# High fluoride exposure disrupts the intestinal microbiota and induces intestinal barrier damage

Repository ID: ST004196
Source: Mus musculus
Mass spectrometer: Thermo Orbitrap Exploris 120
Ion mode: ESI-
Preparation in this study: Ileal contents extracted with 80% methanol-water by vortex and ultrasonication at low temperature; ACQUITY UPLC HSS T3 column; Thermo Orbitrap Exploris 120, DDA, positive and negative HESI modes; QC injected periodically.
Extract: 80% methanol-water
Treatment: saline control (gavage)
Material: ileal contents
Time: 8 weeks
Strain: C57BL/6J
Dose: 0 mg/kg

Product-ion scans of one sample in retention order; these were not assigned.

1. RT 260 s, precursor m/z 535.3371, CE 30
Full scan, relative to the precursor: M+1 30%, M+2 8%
127.0510 6
145.0616 5
473.3384 2
517.3275 4
535.3414 100

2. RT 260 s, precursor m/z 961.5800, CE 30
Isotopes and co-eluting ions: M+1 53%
498.2870 100
499.2907 6

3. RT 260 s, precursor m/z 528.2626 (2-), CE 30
296.6161 100
297.1177 23
528.2652 26

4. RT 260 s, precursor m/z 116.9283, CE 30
73.0294 4
99.0088 1
99.9256 2
116.9283 100

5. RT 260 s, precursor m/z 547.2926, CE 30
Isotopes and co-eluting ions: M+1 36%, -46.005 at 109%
60.8115 4
296.6165 2
297.1186 1
547.2925 100

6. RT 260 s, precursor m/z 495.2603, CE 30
54.9184 1
55.0299 4
124.0728 1
297.1188 2
298.1168 1
495.2593 100

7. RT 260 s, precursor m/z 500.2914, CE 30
297.1180 4
500.2894 100

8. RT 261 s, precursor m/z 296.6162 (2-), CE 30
96.9599 37
296.6165 72
298.1169 100
496.2732 13
497.2755 34
498.2735 10

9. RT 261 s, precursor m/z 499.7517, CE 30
297.1178 100

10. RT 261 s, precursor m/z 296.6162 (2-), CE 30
96.9600 38
98.9556 5
296.6163 79
298.1169 100
496.2729 11
497.2755 30
498.2687 8

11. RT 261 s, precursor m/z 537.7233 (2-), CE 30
296.6161 100
297.1178 24
481.2065 6
514.2834 15

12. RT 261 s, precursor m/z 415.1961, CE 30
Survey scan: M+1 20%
59.0138 9
71.0137 9
75.0087 26
85.0294 24
87.0086 5
89.0243 8
95.0138 4
99.0087 6
101.0243 5
113.0242 39
117.0193 3
119.0347 3
129.0191 5
157.0139 8
175.0244 11
235.1699 8
239.1648 48
333.2065 5
353.1961 12
355.1746 3
397.1845 5
415.1924 100

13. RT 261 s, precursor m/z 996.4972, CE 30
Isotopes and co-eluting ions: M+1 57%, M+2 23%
496.2726 5
498.2880 7
514.2825 100
515.2854 6

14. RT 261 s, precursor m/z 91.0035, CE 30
44.9981 100

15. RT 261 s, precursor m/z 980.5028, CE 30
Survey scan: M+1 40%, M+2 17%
498.2874 100
499.2907 6
514.2831 10
515.2860 8
516.2839 7

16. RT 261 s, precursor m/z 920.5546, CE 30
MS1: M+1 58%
496.2725 28
497.2730 5
498.2879 100
499.2905 11
514.2830 85
515.2849 7

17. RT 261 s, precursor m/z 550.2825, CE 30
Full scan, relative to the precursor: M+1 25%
80.9652 1
297.1178 1
389.2694 1
550.2833 100

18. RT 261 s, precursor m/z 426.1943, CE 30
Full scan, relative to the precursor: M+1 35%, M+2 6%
262.1115 3
380.2509 1
426.1936 100

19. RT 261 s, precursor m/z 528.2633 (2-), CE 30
116.9285 6
288.6189 15
296.6163 100
297.1179 68
297.6166 28
298.1172 6
530.2842 24

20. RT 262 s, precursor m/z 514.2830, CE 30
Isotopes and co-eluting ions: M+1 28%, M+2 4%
514.0801 1
514.2828 100
514.4435 1
514.4844 1

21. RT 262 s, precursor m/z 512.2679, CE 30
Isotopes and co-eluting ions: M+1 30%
56.9196 4
297.1174 2
429.2115 1
512.2661 100

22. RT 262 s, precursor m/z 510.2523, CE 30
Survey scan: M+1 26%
56.6956 4
297.1183 1
297.6164 1
510.2501 100

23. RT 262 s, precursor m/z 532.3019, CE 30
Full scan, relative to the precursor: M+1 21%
59.0343 1
532.3011 100

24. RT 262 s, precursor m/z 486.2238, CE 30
53.9143 1
54.0257 4
96.9599 4
125.8731 1
486.2215 100

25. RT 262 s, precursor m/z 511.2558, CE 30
56.9201 1
297.1178 2
429.2125 1
465.3215 1
511.2536 100

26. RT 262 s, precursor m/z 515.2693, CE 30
514.2831 36
515.0810 1
515.2850 100
515.4876 1

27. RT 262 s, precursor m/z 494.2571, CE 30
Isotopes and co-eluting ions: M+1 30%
54.9184 4
464.3030 1
494.2547 100

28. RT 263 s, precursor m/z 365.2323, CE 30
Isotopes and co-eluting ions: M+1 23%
319.2269 1
365.2317 100

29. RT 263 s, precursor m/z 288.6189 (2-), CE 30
96.9599 2
288.6186 100
480.2789 2

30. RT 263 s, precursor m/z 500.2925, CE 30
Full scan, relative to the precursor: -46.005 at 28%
297.1170 1
500.2893 100

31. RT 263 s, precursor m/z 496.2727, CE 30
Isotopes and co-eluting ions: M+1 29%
495.3293 1
496.0805 1
496.2716 100
496.4634 1

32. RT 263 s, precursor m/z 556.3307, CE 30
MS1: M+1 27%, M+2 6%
404.2794 1
556.3279 100

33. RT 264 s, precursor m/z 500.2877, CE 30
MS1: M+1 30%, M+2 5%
297.1174 1
500.2893 100

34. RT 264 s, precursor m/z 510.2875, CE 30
193.0351 81
297.1176 100

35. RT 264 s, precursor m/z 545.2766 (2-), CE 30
296.6160 100
297.1177 40
297.6161 12
545.2759 91

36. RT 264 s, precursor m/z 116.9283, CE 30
73.0294 3
99.9256 2
116.9283 100

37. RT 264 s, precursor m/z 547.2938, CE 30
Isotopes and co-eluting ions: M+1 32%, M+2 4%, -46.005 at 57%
173.1041 2
297.1179 1
298.1167 2
505.3631 3
547.2908 100

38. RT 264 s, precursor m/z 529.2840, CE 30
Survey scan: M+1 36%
96.9599 2
116.9283 1
297.1182 1
529.2818 100

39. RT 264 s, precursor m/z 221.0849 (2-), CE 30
96.9599 44
221.0849 100
345.2096 28
346.2130 6

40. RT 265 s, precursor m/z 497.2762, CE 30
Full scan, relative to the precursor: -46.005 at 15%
96.9600 1
113.0242 2
175.0241 1
321.1679 2
497.2747 100

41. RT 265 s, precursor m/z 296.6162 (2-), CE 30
96.9599 3
296.6161 100
496.2724 3
497.2757 1

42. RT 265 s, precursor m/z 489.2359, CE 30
96.9599 1
489.2360 100

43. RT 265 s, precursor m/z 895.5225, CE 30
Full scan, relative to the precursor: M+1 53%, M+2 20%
487.2342 100
488.2376 4

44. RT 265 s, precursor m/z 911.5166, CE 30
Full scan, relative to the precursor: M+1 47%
487.2350 100
488.2386 9

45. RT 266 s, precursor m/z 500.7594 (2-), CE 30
296.6161 100
297.1177 22

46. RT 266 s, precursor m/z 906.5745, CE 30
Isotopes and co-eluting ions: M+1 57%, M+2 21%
497.2731 4
498.2873 100
499.2913 5

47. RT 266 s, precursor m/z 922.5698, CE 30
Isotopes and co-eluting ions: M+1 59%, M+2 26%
498.2877 53
499.2909 6
514.2828 100
515.2847 9

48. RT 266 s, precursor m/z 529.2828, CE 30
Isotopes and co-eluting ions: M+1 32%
96.9600 1
529.2825 100

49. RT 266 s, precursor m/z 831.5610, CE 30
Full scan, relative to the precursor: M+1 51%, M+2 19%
407.2786 100
408.2824 5
423.2737 10

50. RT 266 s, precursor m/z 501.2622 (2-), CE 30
296.6162 100
297.1179 30
297.6163 13

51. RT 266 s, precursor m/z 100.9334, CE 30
73.0293 1
100.9333 100

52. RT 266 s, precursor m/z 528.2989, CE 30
96.9598 1
297.1175 1
528.2978 100

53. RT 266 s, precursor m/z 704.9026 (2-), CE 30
296.6161 100
297.1176 22

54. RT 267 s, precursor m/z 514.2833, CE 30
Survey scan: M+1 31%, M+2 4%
514.0801 1
514.2824 100
514.4432 1
514.4833 1

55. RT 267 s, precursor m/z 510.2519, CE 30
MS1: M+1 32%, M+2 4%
297.1181 4
298.1170 1
510.2500 100

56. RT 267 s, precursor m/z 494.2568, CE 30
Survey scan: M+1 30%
54.9184 5
113.0242 1
289.1218 1
319.1895 1
464.3011 1
494.2542 100

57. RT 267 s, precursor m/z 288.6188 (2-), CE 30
96.9599 2
288.6186 100
480.2789 2

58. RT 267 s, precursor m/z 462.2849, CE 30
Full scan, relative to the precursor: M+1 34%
74.0246 6
462.2845 100

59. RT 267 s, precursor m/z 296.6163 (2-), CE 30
96.9599 28
296.6163 61
298.1169 100
496.2748 9
497.2763 25
498.2736 9

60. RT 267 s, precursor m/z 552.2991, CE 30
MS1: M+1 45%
124.0071 2
552.2983 100

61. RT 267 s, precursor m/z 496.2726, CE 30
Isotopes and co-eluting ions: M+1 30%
55.1424 4
496.2717 100

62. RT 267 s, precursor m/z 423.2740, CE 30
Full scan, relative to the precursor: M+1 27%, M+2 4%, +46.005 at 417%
405.2637 5
423.2730 100

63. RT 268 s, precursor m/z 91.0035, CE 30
44.9981 100
